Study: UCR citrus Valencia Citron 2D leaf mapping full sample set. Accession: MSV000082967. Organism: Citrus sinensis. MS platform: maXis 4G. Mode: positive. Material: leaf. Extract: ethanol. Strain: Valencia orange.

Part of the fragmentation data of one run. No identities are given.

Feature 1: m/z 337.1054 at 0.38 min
161.0923; 11
209.9192; 8
262.9183; 9
263.0708; 11
287.8989; 13
289.9437; 8
298.9151; 8
311.0583; 8
314.9257; 8
315.0082; 13
322.9125; 9
325.0165; 7
337.1057; 100

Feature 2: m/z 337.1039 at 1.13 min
207.0163; 5
246.9302; 8
271.0016; 10
273.8661; 8
276.8921; 13
284.9585; 9
292.9582; 14
300.9031; 8
303.0996; 7
332.8855; 8
337.1049; 100

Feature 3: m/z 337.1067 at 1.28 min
174.0441; 9
244.9581; 11
245.9698; 9
251.0183; 11
262.9847; 6
268.8818; 9
273.9518; 10
292.9720; 7
306.3238; 9
314.9812; 11
331.9545; 10
337.1031; 100

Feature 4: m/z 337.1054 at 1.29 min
131.0459; 6
178.1158; 12
198.0248; 10
210.9496; 6
230.9409; 11
233.8971; 8
245.0101; 7
256.9527; 7
285.9004; 12
290.9115; 8
293.0189; 10
298.9421; 9
303.9889; 5
314.1386; 9
319.8508; 8
321.0287; 6
326.3714; 11
334.8832; 6
337.1046; 100

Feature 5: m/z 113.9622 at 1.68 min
90.9463; 30
100.9417; 10
113.9626; 100

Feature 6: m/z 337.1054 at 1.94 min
100.9427; 8
120.9678; 8
143.9989; 6
192.0025; 6
232.9719; 8
234.9417; 6
248.9673; 6
264.0102; 7
270.8999; 8
273.9608; 9
280.8820; 6
295.0524; 6
301.0375; 6
303.0706; 6
310.9041; 6
314.3180; 8
321.9360; 7
322.8767; 9
323.7804; 6
327.0089; 6
331.9180; 10
337.1016; 100

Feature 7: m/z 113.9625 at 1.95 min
90.9484; 76
100.0268; 12
100.9427; 44
108.9431; 16
108.9574; 24
109.9466; 21
113.9633; 100

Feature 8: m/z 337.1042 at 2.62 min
81.0665; 9
193.1580; 7
203.0279; 11
208.1366; 12
276.0184; 11
276.7351; 5
290.8861; 9
295.1970; 8
305.1321; 6
305.2126; 11
307.1448; 8
334.8450; 7
335.1426; 11
337.1055; 100

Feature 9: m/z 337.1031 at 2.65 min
99.9852; 6
141.0022; 8
188.1532; 6
194.0241; 5
197.0740; 5
265.9131; 8
273.0490; 9
273.9997; 5
275.0407; 6
291.1186; 5
300.8808; 4
320.7594; 3
322.3822; 4
324.8580; 7
326.9496; 5
337.1048; 100

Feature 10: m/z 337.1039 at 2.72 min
160.0057; 7
180.9809; 10
234.9308; 8
248.0065; 12
259.9664; 7
263.0734; 8
271.0573; 10
274.8964; 10
275.9743; 7
278.0033; 11
287.0844; 8
289.8648; 4
294.9023; 15
301.0693; 8
303.1760; 6
310.9626; 8
316.9559; 12
321.1106; 4
337.1076; 100

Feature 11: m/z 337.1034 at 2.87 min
90.9759; 8
187.0282; 10
220.9053; 6
222.9327; 6
225.8925; 12
232.9312; 6
232.9705; 8
234.9234; 8
272.9938; 7
275.9169; 10
288.0280; 9
293.1433; 11
299.9738; 7
303.0378; 6
310.8205; 6
311.9057; 8
315.3488; 8
326.8467; 7
329.3953; 13
331.7864; 8
335.1234; 8
337.1029; 100

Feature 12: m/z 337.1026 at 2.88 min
117.9968; 8
119.0125; 5
133.9578; 5
148.9906; 7
175.0283; 12
177.0110; 12
204.9366; 9
212.8414; 10
214.9393; 14
218.9565; 11
219.0755; 8
274.9510; 8
275.1518; 12
280.9503; 8
297.8749; 12
298.1049; 5
303.1422; 5
321.9117; 8
330.8625; 8
334.2719; 7
337.1054; 100

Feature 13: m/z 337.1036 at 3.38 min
183.1129; 8
219.0856; 8
222.8665; 7
230.0149; 14
235.9510; 7
243.9960; 10
268.9358; 7
281.0153; 6
289.9879; 13
290.9109; 7
291.0030; 7
294.9437; 9
313.0450; 15
315.0684; 8
319.8591; 5
320.8878; 10
335.1677; 9
337.1031; 100

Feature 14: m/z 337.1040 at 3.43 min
174.9156; 8
210.9270; 7
212.9519; 8
223.1110; 5
228.8301; 6
232.9429; 6
239.9533; 4
246.9568; 5
250.9709; 6
269.8997; 7
285.9756; 10
294.9781; 7
306.9070; 5
319.9723; 7
324.0638; 10
333.0758; 5
337.1065; 100

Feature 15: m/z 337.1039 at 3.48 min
170.9012; 12
177.0209; 5
186.9965; 7
194.9837; 7
207.0541; 10
224.1308; 8
237.0854; 6
245.9722; 6
260.1730; 7
277.0943; 7
280.8711; 6
293.9943; 7
295.0244; 7
299.0251; 7
306.8806; 9
317.2174; 4
323.0016; 6
325.8520; 9
330.9729; 10
335.2279; 7
337.1027; 100

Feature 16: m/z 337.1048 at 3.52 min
102.9481; 9
143.0935; 8
152.0254; 10
159.0589; 9
180.8909; 8
199.0312; 15
202.1072; 8
222.8935; 8
227.0063; 7
267.9230; 7
268.9459; 7
283.1636; 15
283.9321; 13
296.9369; 9
300.1115; 8
305.1645; 11
305.9630; 7
306.0628; 9
311.9087; 10
315.9389; 7
335.1221; 7
337.1061; 100

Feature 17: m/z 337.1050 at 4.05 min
172.9738; 16
198.9669; 10
205.1142; 12
218.0457; 13
264.9259; 10
276.9058; 10
287.3472; 12
297.0462; 10
298.0128; 14
302.2167; 10
317.1637; 9
317.8737; 12
319.3825; 11
321.2028; 11
326.9339; 14
328.7343; 11
331.2310; 10
331.2960; 10
332.9611; 20
334.2740; 14
334.9523; 10
337.1053; 100

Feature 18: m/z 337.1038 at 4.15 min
176.9772; 9
198.9371; 14
200.0250; 10
228.0281; 14
251.9396; 10
252.9683; 10
255.8768; 9
261.0191; 9
263.9473; 12
277.0207; 9
277.9335; 15
284.9616; 9
291.9251; 19
294.9844; 13
295.2443; 8
302.9572; 9
308.9528; 16
309.9009; 11
317.1862; 13
326.4018; 8
329.8984; 12
337.1074; 100

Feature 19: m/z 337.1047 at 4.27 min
126.0398; 10
158.0056; 8
167.0261; 18
191.9342; 8
199.9746; 12
201.9808; 9
218.9422; 9
222.9310; 9
227.9497; 8
243.8911; 12
252.8983; 15
258.8438; 6
282.8947; 12
294.9251; 12
299.0014; 13
303.9381; 14
314.1444; 9
320.9770; 12
321.2069; 13
323.2159; 8
334.8041; 16
337.1026; 100

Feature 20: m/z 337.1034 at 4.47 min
128.1099; 7
149.0585; 9
155.0150; 10
157.0236; 10
178.0569; 11
180.0385; 4
181.0448; 10
184.0780; 9
185.0205; 5
215.1128; 7
219.0709; 7
222.0049; 6
235.9828; 7
259.8679; 6
266.9719; 8
279.9494; 6
280.0652; 9
280.8724; 7
286.9993; 12
288.9289; 8
311.2000; 6
337.1042; 100

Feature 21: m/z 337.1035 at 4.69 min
84.9587; 8
105.0213; 8
161.0042; 12
165.0057; 10
197.0118; 8
197.0756; 10
200.0323; 13
234.0481; 8
247.9465; 6
253.1699; 8
258.8718; 11
279.1068; 11
285.9307; 12
289.1344; 6
295.0746; 12
297.0267; 9
301.0608; 14
302.1970; 11
313.0082; 16
320.1361; 6
330.0514; 11
337.1084; 100

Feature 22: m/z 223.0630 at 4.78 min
97.9913; 21
140.9768; 33
146.9656; 48
155.9760; 69
157.0079; 31
170.9891; 39
177.0136; 21
183.0144; 36
188.9625; 32
189.0154; 25
191.1032; 44
194.9672; 19
200.9691; 38
207.0300; 100
208.0391; 14
210.0127; 19
211.9821; 23
223.0623; 73

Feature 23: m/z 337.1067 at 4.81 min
125.0345; 8
140.9988; 10
149.0580; 17
164.9297; 8
189.9252; 7
195.0233; 12
205.0285; 11
208.0618; 19
218.8647; 11
227.0535; 7
273.9596; 10
273.9921; 8
278.8953; 11
283.0536; 7
295.8060; 9
303.0251; 7
304.8502; 16
312.8971; 9
313.9707; 9
316.1286; 7
334.0641; 10
337.1093; 100

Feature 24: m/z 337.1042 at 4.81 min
113.1299; 7
172.0317; 9
177.0085; 6
203.0156; 10
208.8790; 5
220.9737; 10
224.9902; 8
250.1524; 9
266.8593; 4
270.9632; 7
277.1414; 8
284.9473; 9
302.1219; 5
315.0083; 7
322.9424; 8
331.2146; 7
337.1043; 100

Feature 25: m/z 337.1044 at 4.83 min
143.9884; 6
157.0249; 6
158.8833; 7
227.9476; 7
230.9318; 5
232.8641; 10
252.9926; 15
255.1202; 6
263.0197; 9
269.9555; 6
277.8810; 9
288.0423; 7
289.8315; 12
308.9997; 5
313.9205; 8
318.0083; 6
337.1031; 100

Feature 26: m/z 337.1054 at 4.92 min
84.9586; 9
141.1313; 11
158.1366; 11
163.0752; 10
171.0987; 13
175.0284; 10
193.9055; 12
226.0067; 12
228.9271; 13
249.1063; 10
249.9097; 8
254.9215; 9
277.1454; 10
280.0209; 11
292.0371; 10
294.1780; 11
301.1290; 9
303.3777; 13
311.8212; 9
330.9780; 9
335.3949; 10
337.1022; 100

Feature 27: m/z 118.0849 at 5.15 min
96.0207; 11
100.0763; 8
113.9598; 5
118.0852; 100

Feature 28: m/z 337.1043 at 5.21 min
101.0576; 9
115.0288; 9
145.0317; 10
159.0094; 7
169.0960; 8
202.1418; 12
207.9675; 9
219.9951; 7
229.0814; 8
231.0373; 10
242.0435; 10
242.9639; 10
256.9547; 9
263.0397; 6
277.0833; 7
277.9220; 10
290.9355; 10
293.9799; 10
295.9439; 6
306.9292; 9
314.9375; 7
337.1042; 100

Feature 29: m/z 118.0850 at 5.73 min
98.0238; 11
98.9872; 8
118.0858; 100

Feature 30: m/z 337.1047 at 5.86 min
97.0684; 18
143.0958; 9
160.9861; 10
185.9497; 13
195.9744; 10
232.9180; 8
234.9812; 6
235.0120; 9
247.0459; 9
265.8683; 15
276.9644; 9
277.9205; 12
279.0536; 10
281.9760; 8
286.0462; 15
287.9038; 10
288.9940; 8
291.1110; 5
292.8330; 12
328.0258; 6
337.1053; 100

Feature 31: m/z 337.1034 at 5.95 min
153.0893; 9
194.9876; 10
211.0536; 9
225.0451; 12
232.0283; 13
243.0138; 14
247.9897; 15
254.1427; 9
255.9423; 10
293.3508; 9
299.9704; 13
302.9309; 14
306.8809; 12
309.0479; 10
312.9478; 12
312.9912; 18
313.1246; 11
314.8915; 11
319.0388; 11
323.1054; 18
328.8352; 9
337.1041; 100

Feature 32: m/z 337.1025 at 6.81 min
131.9497; 11
137.0608; 17
149.9462; 9
194.0551; 13
250.9426; 10
259.0406; 20
271.8341; 8
273.1121; 8
273.9787; 10
281.9282; 11
283.1435; 10
286.9253; 12
292.9649; 15
294.0147; 10
298.8895; 13
300.9255; 9
313.8711; 7
314.8475; 11
318.9722; 11
323.9168; 8
328.0782; 8
337.1028; 100

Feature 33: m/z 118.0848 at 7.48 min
106.0337; 9
107.0179; 5
118.0839; 100

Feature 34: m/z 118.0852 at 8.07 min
76.9314; 9
98.9865; 9
118.0840; 100

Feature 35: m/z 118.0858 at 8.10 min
78.9835; 7
118.0845; 100

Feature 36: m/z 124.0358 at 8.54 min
99.9442; 100

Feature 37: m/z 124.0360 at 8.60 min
79.0538; 56
124.0359; 100

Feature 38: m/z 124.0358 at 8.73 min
83.0538; 70
84.9581; 41
90.9465; 100
107.0609; 50
115.9379; 30
115.9604; 73

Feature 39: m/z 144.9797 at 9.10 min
85.0376; 6
108.9449; 7
121.9413; 13
121.9649; 100
122.0170; 6
131.9619; 37
135.0060; 12
144.9797; 53

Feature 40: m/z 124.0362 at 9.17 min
92.9506; 62
124.0352; 100

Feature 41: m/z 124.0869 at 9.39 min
123.9637; 26
124.0354; 20
124.0873; 100

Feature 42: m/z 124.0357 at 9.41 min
101.9337; 57
124.0365; 100

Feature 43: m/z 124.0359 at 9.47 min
98.9339; 55
109.0337; 84
115.9619; 58
124.0357; 100

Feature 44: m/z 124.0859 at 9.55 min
97.0639; 4
124.0860; 100

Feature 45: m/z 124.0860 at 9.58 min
79.0538; 4
83.0607; 7
89.9491; 6
107.0616; 6
124.0840; 100

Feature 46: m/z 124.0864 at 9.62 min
107.0620; 7
124.0852; 100

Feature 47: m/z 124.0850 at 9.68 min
123.9669; 15
124.0392; 23
124.0844; 100

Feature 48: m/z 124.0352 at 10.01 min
108.0652; 60
121.9586; 100

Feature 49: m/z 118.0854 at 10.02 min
76.9307; 6
94.9410; 8
118.0843; 100

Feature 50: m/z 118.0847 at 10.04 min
94.9432; 9
118.0849; 100

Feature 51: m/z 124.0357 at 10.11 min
123.1002; 6
123.9603; 20
124.0228; 10
124.0363; 16
124.0867; 100

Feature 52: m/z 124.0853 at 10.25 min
84.0622; 6
100.9277; 4
116.9251; 6
124.0868; 100

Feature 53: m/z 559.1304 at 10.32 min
80.9418; 2
209.0103; 4
215.9937; 3
230.0820; 3
285.0089; 2
288.0342; 3
341.0974; 2
357.0583; 3
361.9988; 2
371.1058; 4
373.0736; 2
374.0986; 5
382.9087; 2
430.8658; 2
446.1255; 2
465.3793; 3
503.0894; 2
512.4337; 2
515.1406; 2
535.4027; 3
556.9054; 4
559.1334; 100

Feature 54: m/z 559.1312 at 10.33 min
95.0115; 5
123.0406; 2
216.0052; 5
223.0444; 4
225.0619; 4
251.9722; 4
270.9847; 3
284.9874; 2
288.0195; 3
297.0876; 3
346.7852; 2
355.0782; 2
357.0669; 7
365.1946; 2
373.1035; 5
374.0942; 3
399.1540; 3
446.1265; 2
448.0210; 2
499.0900; 3
517.1818; 3
559.1315; 100

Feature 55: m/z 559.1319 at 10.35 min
123.0379; 2
140.0670; 2
209.0892; 2
226.8722; 2
228.0442; 2
240.8544; 2
268.9997; 2
269.9738; 2
304.0219; 5
331.1780; 2
355.0697; 2
357.0798; 2
371.1058; 5
372.1134; 3
461.3681; 3
510.3794; 2
517.0308; 2
523.1821; 2
528.9711; 3
532.0003; 2
557.3369; 2
559.1331; 100

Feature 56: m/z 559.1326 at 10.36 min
111.0421; 5
177.1113; 5
178.0798; 7
223.0930; 4
225.0329; 5
298.0916; 5
356.0582; 5
357.0644; 4
373.0958; 10
374.0977; 7
401.9295; 8
410.8186; 5
417.2332; 4
446.9988; 5
461.2267; 4
481.8100; 4
515.4131; 7
516.8452; 4
523.2612; 5
524.3705; 5
557.2489; 5
559.1323; 100

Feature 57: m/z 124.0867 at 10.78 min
84.0517; 7
124.0881; 100

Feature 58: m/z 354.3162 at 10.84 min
76.0158; 11
85.0990; 10
87.9756; 8
100.0660; 7
117.0775; 14
131.0890; 11
158.9601; 8
222.1548; 13
263.2280; 8
268.1008; 9
270.0601; 11
295.2743; 26
307.8825; 8
313.2946; 30
313.7534; 13
314.2983; 10
329.2786; 11
331.2702; 19
331.3083; 100
332.2998; 17
351.2112; 11
354.3157; 75

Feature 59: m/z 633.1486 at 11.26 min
125.0255; 4
151.0341; 5
224.0755; 5
268.9810; 5
269.0653; 4
295.1908; 4
297.1230; 5
300.0561; 5
340.2383; 5
355.0412; 5
356.0735; 4
357.0569; 4
361.9634; 4
371.8307; 4
373.1039; 5
379.0752; 6
445.1194; 5
451.8058; 4
540.9006; 5
575.9955; 5
611.3787; 8
633.1500; 100

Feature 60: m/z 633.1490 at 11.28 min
207.0334; 2
207.1371; 2
220.0679; 2
223.0624; 2
225.0579; 4
226.0545; 3
297.1048; 2
323.0808; 2
341.9709; 2
359.0737; 3
371.1163; 4
372.0783; 2
373.0917; 4
374.1091; 3
400.9857; 2
436.9606; 2
447.1277; 3
461.9169; 2
489.1587; 2
586.1902; 3
631.1577; 3
633.1505; 100

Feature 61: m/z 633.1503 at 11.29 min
125.1271; 1
147.0616; 1
173.0171; 1
190.8941; 1
191.9698; 2
224.0650; 1
225.0013; 2
286.0047; 2
298.0808; 2
300.0548; 2
301.0573; 2
353.2582; 2
355.0642; 2
357.0498; 2
360.0317; 2
371.0936; 2
372.1025; 2
447.1130; 2
448.1143; 2
477.2598; 2
497.7932; 1
633.1493; 100

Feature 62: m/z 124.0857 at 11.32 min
115.9599; 2
124.0868; 100

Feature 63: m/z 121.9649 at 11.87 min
116.9747; 7
118.9720; 3
121.9644; 100
